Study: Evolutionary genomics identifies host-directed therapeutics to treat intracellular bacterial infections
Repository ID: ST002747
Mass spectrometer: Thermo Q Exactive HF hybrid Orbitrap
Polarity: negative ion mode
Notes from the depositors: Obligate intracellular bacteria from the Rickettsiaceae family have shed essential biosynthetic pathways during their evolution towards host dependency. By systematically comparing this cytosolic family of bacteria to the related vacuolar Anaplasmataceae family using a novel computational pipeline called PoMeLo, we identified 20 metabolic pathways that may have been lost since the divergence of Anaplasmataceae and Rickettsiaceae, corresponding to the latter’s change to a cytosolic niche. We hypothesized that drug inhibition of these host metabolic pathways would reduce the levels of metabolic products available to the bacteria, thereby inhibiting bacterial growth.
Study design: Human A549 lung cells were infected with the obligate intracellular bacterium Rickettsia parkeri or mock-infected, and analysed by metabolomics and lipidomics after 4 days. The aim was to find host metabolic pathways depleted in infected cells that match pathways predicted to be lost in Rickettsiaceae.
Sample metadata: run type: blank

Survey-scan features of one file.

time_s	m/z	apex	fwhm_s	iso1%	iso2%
200	398.2912	1.0e5	10	-	-
200	455.0136	7.2e4	2	-	-
201	423.2757	9.0e4	16	-	-
201	310.2024	8.9e4	9	-	-
201	612.3957	6.6e4	2	-	-
201	295.2642	1.7e5	9	-	-
201	358.9950	1.4e5	21	-	-
201	734.2914	1.1e5	2	-	-
201	421.2992	1.0e5	6	-	-
201	381.3375	8.6e4	5	-	-
201	482.3334	1.2e5	9	-	-
201	636.5214	1.0e5	8	-	-
201	284.9906	9.3e4	5	-	-
201	415.3214	9.1e4	3	-	-
201	440.9981	7.3e4	2	-	-
202	558.3294	1.3e5	11	-	-
202	355.3217	9.7e4	6	-	-
202	667.5522	8.8e4	14	-	-
202	501.2422	8.3e4	7	-	-
202	353.3064	1.5e5	2	-	-
202	455.2506	1.2e5	15	-	-
202	515.2582	9.0e4	9	-	-
203	468.3153	1.1e5	2	-	-
203	470.2684	8.6e4	7	-	-
203	967.1621	8.9e4	1	-	-
203	298.2471	8.9e4	6	-	-
203	396.2586	7.3e4	3	-	-
203	625.5058	1.8e5	15	-	-
203	301.7944	1.6e5	3	-	-
203	251.2016	7.6e4	2	-	-
204	338.1974	1.1e5	9	-	-
204	981.1781	8.9e4	1	-	-
204	297.2798	9.0e4	12	-	-
204	529.4629	6.9e4	4	-	-
204	497.4213	1.6e5	3	-	-
204	299.2590	1.0e5	5	-	-
205	653.2357	1.3e5	2	-	-
205	413.2910	1.1e5	4	-	-
205	681.5679	1.8e5	10	48	-
205	420.3230	1.2e5	21	-	-
205	393.1719	1.0e5	6	-	-
205	501.2424	7.0e4	4	-	-
206	634.5062	1.0e5	6	-	-
206	640.5258	7.3e4	2	-	-
206	301.7887	2.2e5	9	-	-
206	291.0076	1.3e5	11	-	-
206	662.5380	1.1e5	9	-	-
206	248.9731	1.1e5	2	-	-
207	701.2529	2.2e5	3	-	-
207	703.5532	1.0e5	2	-	-
207	308.2675	7.6e4	5	-	-
207	305.0232	1.1e5	7	-	-
207	698.2791	9.8e4	3	-	-
208	266.1514	1.1e5	9	-	-
208	462.3263	9.4e4	2	-	-
208	400.3072	8.7e4	4	-	-
208	743.2647	1.5e5	2	-	-
208	418.3258	1.8e5	24	-	-
208	262.0209	1.2e5	8	-	-
208	390.2944	8.1e4	6	-	-
208	366.9933	7.6e4	5	-	-
208	403.3067	2.8e5	33	-	-
208	313.0785	1.4e5	2	-	-
208	402.2942	1.1e5	8	-	-
208	377.2587	9.5e4	11	-	-
209	705.5675	9.7e4	8	-	-
209	223.0282	8.7e4	3	-	-
209	221.1543	2.3e5	7	-	-
209	236.1051	2.0e5	8	-	-
210	515.2578	2.6e5	3	-	-
210	309.1732	2.6e5	4	-	-
210	441.2534	2.3e5	3	-	-
210	465.3250	2.1e5	1	-	-
210	383.1895	1.9e5	3	-	-
210	301.7874	1.9e5	2	-	-
210	665.5370	1.7e5	9	-	-
210	437.4001	1.3e5	3	-	-
210	353.2004	1.2e5	3	-	-
210	298.1299	2.8e5	3	-	-
210	687.5797	2.6e5	3	-	-
210	676.3933	2.4e5	4	-	-
210	344.1353	2.2e5	3	-	-
210	287.9941	1.9e5	4	-	-
210	439.2838	1.6e5	7	-	-
210	404.3099	1.4e5	6	-	-
210	241.2171	2.5e5	31	-	-
210	450.2454	2.4e5	3	-	-
210	267.2330	2.0e5	14	-	-
210	352.2130	1.9e5	5	-	-
210	292.1918	1.8e5	4	-	-
210	329.2699	1.6e5	3	-	-
210	419.2394	1.4e5	5	-	-
210	341.2228	1.2e5	4	-	-
211	648.3712	1.7e5	3	-	-
211	379.2798	1.6e5	7	-	-
211	257.2394	1.2e5	6	-	-
211	445.2217	1.2e5	24	-	-
212	383.3167	2.7e5	5	-	-
212	445.2603	1.7e5	12	-	-
212	405.3040	1.3e5	11	-	-
212	379.2684	1.2e5	9	-	-
212	289.0871	7.9e4	7	-	-
212	301.7873	1.7e5	3	-	-
212	510.3496	1.2e5	6	-	-
212	703.5526	1.2e5	4	-	-
213	420.3229	1.0e5	13	-	-
213	455.2504	7.9e4	6	-	-
213	529.4635	7.1e4	2	-	-
213	344.9793	6.6e4	2	-	-
213	255.2409	8.5e4	9	-	-
213	440.9982	9.5e4	5	-	-
213	377.2588	8.4e4	13	-	-
213	339.3267	6.6e4	2	-	-
214	476.3417	2.5e5	2	39	-
214	374.2734	1.2e5	9	-	-
214	295.2642	9.0e4	1	-	-
214	381.3376	6.7e4	2	-	-
214	540.3185	2.2e5	2	-	-
214	338.1973	7.0e4	1	-	-
214	560.3501	7.4e4	15	-	-
214	378.1538	7.0e4	5	-	-
214	682.5722	7.0e4	4	-	-
215	653.2355	8.3e4	1	-	-
215	331.0001	7.4e4	14	-	-
215	558.3290	7.3e4	9	-	-
215	305.0231	1.2e5	7	-	-
215	393.1720	8.1e4	14	-	-
215	636.5219	1.1e5	7	-	-
215	677.4345	1.1e5	2	-	-
215	677.5365	9.6e4	3	-	-
215	310.2836	9.3e4	6	-	-
215	377.2872	8.8e4	6	-	-
215	394.2874	6.5e4	2	-	-
216	284.2586	7.9e4	5	-	-
216	316.1039	6.5e4	4	-	-
216	284.9903	8.7e4	4	-	-
216	423.2757	8.5e4	13	-	-
216	305.0819	7.4e4	2	-	-
216	617.3660	7.7e4	5	-	-
216	383.3532	7.4e4	2	-	-
216	493.3601	6.8e4	11	-	-
217	554.3339	1.2e5	2	-	-
217	640.5250	6.8e4	7	-	-
217	379.2799	1.0e5	5	-	-
217	239.1286	7.2e4	5	-	-
217	460.3468	1.1e5	2	-	-
217	329.2487	8.7e4	23	-	-
217	611.4895	8.0e4	9	-	-
217	787.2908	7.7e4	3	-	-
217	440.2849	7.3e4	2	-	-
217	404.3097	6.9e4	4	-	-
218	301.7869	1.1e5	5	-	-
218	333.2800	1.0e5	8	-	-
218	677.5374	1.0e5	12	-	-
219	373.2597	7.3e4	6	-	-
219	1012.1833	2.8e5	2	37	-
219	757.2798	1.3e5	2	-	-
219	705.5674	1.1e5	8	-	-
219	561.3039	8.1e4	10	-	-
219	650.2576	1.1e5	2	-	-
219	400.3069	7.6e4	8	-	-
219	473.2430	7.5e4	3	-	-
219	995.1932	6.8e4	1	-	-
220	587.5087	8.8e4	3	-	-
220	323.1864	6.9e4	4	-	-
220	440.2855	6.9e4	2	-	-
220	638.5091	6.8e4	3	-	-
220	463.3093	6.5e4	2	-	-
220	769.2804	1.1e5	2	-	-
220	774.2779	7.1e4	2	-	-
220	308.2677	7.0e4	12	-	-
221	666.5407	9.4e4	4	-	-
221	455.0142	8.8e4	5	-	-
221	634.5063	8.6e4	21	-	-
221	440.9982	7.9e4	4	-	-
222	284.2586	7.1e4	6	-	-
222	626.5087	8.1e4	4	-	-
223	682.5712	8.2e4	11	-	-
223	345.0155	7.0e4	3	-	-
223	517.3000	1.0e5	19	-	-
223	689.2173	2.1e5	2	22	-
223	366.9934	9.2e4	9	-	-
223	630.3691	8.1e4	9	-	-
223	648.3717	7.2e4	10	-	-
223	377.2871	6.7e4	2	-	-
223	673.2227	2.3e5	2	-	-
223	747.4306	7.4e4	3	-	-
223	379.2799	7.3e4	3	-	-
223	305.0822	7.1e4	7	-	-
223	656.2321	1.0e5	2	-	-
223	704.5569	6.9e4	4	-	-
223	239.1286	6.8e4	18	-	-
224	339.3267	7.1e4	2	-	-
224	404.3097	6.6e4	5	-	-
224	756.5423	1.6e5	2	75	-
224	670.2477	1.0e5	3	-	-
224	698.2792	8.5e4	1	-	-
224	701.2535	9.7e4	2	-	-
224	335.2958	7.5e4	6	-	-
224	691.5522	7.4e4	3	-	-
225	298.2467	7.9e4	3	-	-
225	441.2528	7.8e4	4	-	-
225	561.3041	7.7e4	7	-	-
225	323.1866	6.9e4	6	-	-
225	421.2994	7.0e4	2	-	-
225	390.2947	9.4e4	5	-	-
225	423.3272	7.8e4	1	-	-
225	468.3149	7.1e4	3	-	-
226	523.3799	1.2e5	3	-	-
226	664.5533	6.6e4	7	-	-
227	283.2569	1.4e5	7	-	-
227	455.2506	6.9e4	4	-	-
227	797.3125	6.5e4	2	-	-
227	640.5249	7.3e4	8	-	-
228	301.7891	1.8e5	5	-	-
228	422.2936	6.7e4	5	-	-
228	726.3102	1.7e5	3	-	-
228	493.3580	6.8e4	4	-	-
228	297.2798	1.6e5	4	-	-
228	402.2958	1.3e5	3	-	-
228	655.4224	1.0e5	2	-	-
228	617.3662	8.2e4	29	-	-
228	339.3017	8.0e4	2	-	-
228	1026.1997	1.8e5	2	47	-
228	358.9950	1.4e5	6	-	-
228	1023.2252	1.1e5	2	-	-
228	712.2953	1.1e5	3	-	-
229	355.1874	6.8e4	17	-	-
229	666.5406	6.6e4	5	-	-
229	366.2706	6.9e4	5	-	-
230	691.5524	8.6e4	3	-	-
230	681.2669	1.5e5	3	-	-
230	404.3098	7.8e4	7	-	-
230	373.2598	6.6e4	5	-	-
230	698.2790	6.6e4	2	-	-
230	284.9904	7.0e4	3	-	-
230	256.0830	6.6e4	12	-	-
230	635.4117	7.8e4	2	-	-
230	701.2544	7.8e4	2	-	-
231	742.3056	1.2e5	3	-	-
231	409.3687	6.7e4	5	-	-
231	495.4422	9.3e4	3	-	-
231	289.0871	9.2e4	10	-	-
231	596.3146	7.2e4	1	-	-
231	717.2488	2.3e5	2	26	-
231	460.3305	8.4e4	9	-	-
231	640.2369	8.2e4	2	-	-
231	325.3112	8.2e4	6	-	-
232	301.7941	1.6e5	3	-	-
232	771.2956	1.0e5	3	-	-
232	714.2737	1.0e5	2	-	-
232	788.5330	8.5e4	2	-	-
232	379.1563	7.1e4	5	-	-
233	393.1721	7.7e4	11	-	-
233	689.5370	7.5e4	6	-	-
233	448.9964	6.9e4	4	-	-
233	626.5087	6.8e4	8	-	-
233	699.2381	8.9e4	3	-	-
234	383.3532	1.6e5	16	-	-
234	433.2550	8.2e4	6	-	-
234	340.2030	8.0e4	4	-	-
234	490.3574	7.4e4	3	-	-
234	355.1876	6.9e4	3	-	-
234	381.3376	1.1e5	3	-	-
234	539.4686	1.0e5	3	-	-
234	624.2416	8.8e4	3	-	-
234	625.2210	8.4e4	2	-	-
234	505.3972	6.4e4	3	-	-
235	459.3272	2.9e5	8	-	-
235	440.2854	8.4e4	3	-	-
235	682.5713	7.1e4	6	-	-
235	560.3496	7.8e4	10	-	-
235	345.0157	6.4e4	7	-	-
235	463.3095	6.4e4	4	-	-
236	606.3244	6.9e4	14	-	-
236	310.2025	7.5e4	11	-	-
236	630.3695	6.8e4	9	-	-
237	646.3117	9.4e4	2	-	-
237	400.3068	6.9e4	4	-	-
237	465.4313	2.9e5	3	-	-
237	556.2683	8.8e4	2	-	-
237	768.2764	9.7e4	2	-	-
238	466.4348	1.0e5	3	-	-
238	425.3640	2.5e5	3	31	-
238	788.5329	9.9e4	3	-	-
239	638.5089	7.0e4	3	-	-
239	455.2504	6.9e4	7	-	-
239	1040.2135	2.3e5	2	44	-
239	1037.2411	9.7e4	2	-	-
239	1023.2242	7.4e4	2	-	-
239	460.3305	8.8e4	4	-	-
239	798.6354	6.9e4	1	-	-
240	568.3493	1.5e5	3	-	-
240	701.2540	1.3e5	2	-	-
240	666.5408	8.4e4	9	-	-
240	339.3268	1.0e5	7	-	-
240	815.3226	6.4e4	5	-	-
240	504.3735	2.0e5	3	-	-
240	423.2759	7.7e4	10	-	-
240	812.6498	7.6e4	3	-	-
241	689.5369	7.3e4	6	-	-
241	407.1874	6.6e4	22	-	-
242	717.2485	1.6e5	3	-	-
242	714.2744	7.8e4	3	-	-
243	681.2675	1.3e5	2	-	-
243	678.2892	1.2e5	2	-	-
243	301.7948	1.7e5	1	-	-
243	506.2711	1.2e5	2	-	-
243	582.3654	8.6e4	3	-	-
243	479.4469	7.9e4	2	-	-
243	797.3119	9.5e4	3	45	-
243	488.3785	8.1e4	3	-	-
243	732.2649	7.5e4	2	-	-
244	560.3498	8.9e4	5	-	-
244	626.2218	9.0e4	2	-	-
244	374.2734	8.1e4	6	-	-
244	393.1721	7.5e4	12	-	-
244	529.4632	6.7e4	16	-	-
244	445.2216	6.6e4	13	-	-
244	411.3480	2.2e5	5	31	-
244	301.7858	8.9e4	3	-	-
244	301.2173	6.6e4	17	-	-
244	308.2677	6.5e4	11	-	-
245	722.3155	2.7e5	3	42	-
245	699.2382	6.8e4	1	-	-
245	361.1259	7.6e4	5	-	-
246	277.1813	6.5e4	19	-	-
246	397.3684	6.9e4	4	-	-
246	440.9980	9.5e4	17	-	-
246	729.2843	8.7e4	2	-	-
246	256.0831	7.0e4	10	-	-
246	352.9781	6.5e4	4	-	-
247	276.9918	9.8e4	6	-	-
247	837.2792	8.4e4	4	-	-
247	475.3017	9.1e4	2	-	-
247	640.5247	7.9e4	12	-	-
247	834.3046	1.1e5	3	-	-
247	664.5531	8.1e4	7	-	-
247	393.2973	1.7e5	5	-	-
248	461.2890	7.3e4	5	-	-
248	307.0776	6.6e4	4	-	-
248	820.2897	8.7e4	3	-	-
248	639.2365	7.9e4	3	-	-
248	522.3229	1.3e5	2	-	-
249	853.2743	8.5e4	3	-	-
249	543.3596	6.5e4	2	-	-
249	951.5783	1.3e5	3	-	-
249	366.9935	8.8e4	17	-	-
250	978.5958	2.2e5	2	63	-
250	826.2599	1.4e5	6	-	-
250	373.0105	1.8e5	66	-	-
250	835.2635	1.2e5	3	-	-
250	455.2506	7.9e4	2	-	-
250	832.2897	7.0e4	5	-	-
250	1051.2581	6.7e4	2	-	-
250	378.1537	7.8e4	28	-	-
250	747.4309	7.2e4	3	-	-
251	1054.2310	1.7e5	3	43	-
251	456.2745	7.6e4	2	-	-
251	691.5518	7.4e4	24	-	-
251	700.2586	1.3e5	2	-	-
251	682.5717	7.0e4	6	-	-
251	714.2740	1.8e5	3	-	-
251	257.2394	6.5e4	11	-	-
252	727.2700	1.2e5	4	-	-
252	530.3706	6.7e4	4	-	-
252	234.9755	6.5e4	30	-	-
252	643.2114	1.4e5	3	-	-
252	654.3034	1.1e5	3	-	-
252	698.2797	2.0e5	2	39	-
252	726.3094	8.6e4	2	-	-
252	331.0001	7.3e4	9	-	-
253	684.2632	1.6e5	3	30	-
253	517.3002	8.3e4	5	-	-
253	666.5406	7.7e4	15	-	-
253	701.2543	2.8e5	3	33	-
253	729.2850	1.1e5	3	-	-
253	681.2639	7.2e4	2	-	-
254	448.9967	6.5e4	19	-	-
254	755.3428	8.8e4	3	-	-
254	682.5720	7.0e4	9	-	-
254	730.2958	1.0e5	3	-	-
254	636.2419	8.8e4	4	-	-
254	664.5536	6.5e4	14	-	-
255	754.3417	1.9e5	4	-	-
255	529.4631	7.3e4	4	-	-
255	740.3264	2.0e5	3	42	-
255	455.0137	8.1e4	8	-	-
255	737.3264	8.0e4	3	-	-
255	379.1564	6.8e4	9	-	-
256	441.3224	9.1e4	13	-	-
256	727.2695	6.9e4	2	-	-
256	323.1866	6.9e4	8	-	-
256	756.3056	1.3e5	2	-	-
256	390.2944	7.7e4	16	-	-
256	752.3263	1.2e5	5	-	-
257	407.1874	7.2e4	8	-	-
257	814.6046	1.1e5	4	-	-
257	640.5249	8.0e4	22	-	-
257	308.2678	7.7e4	20	-	-
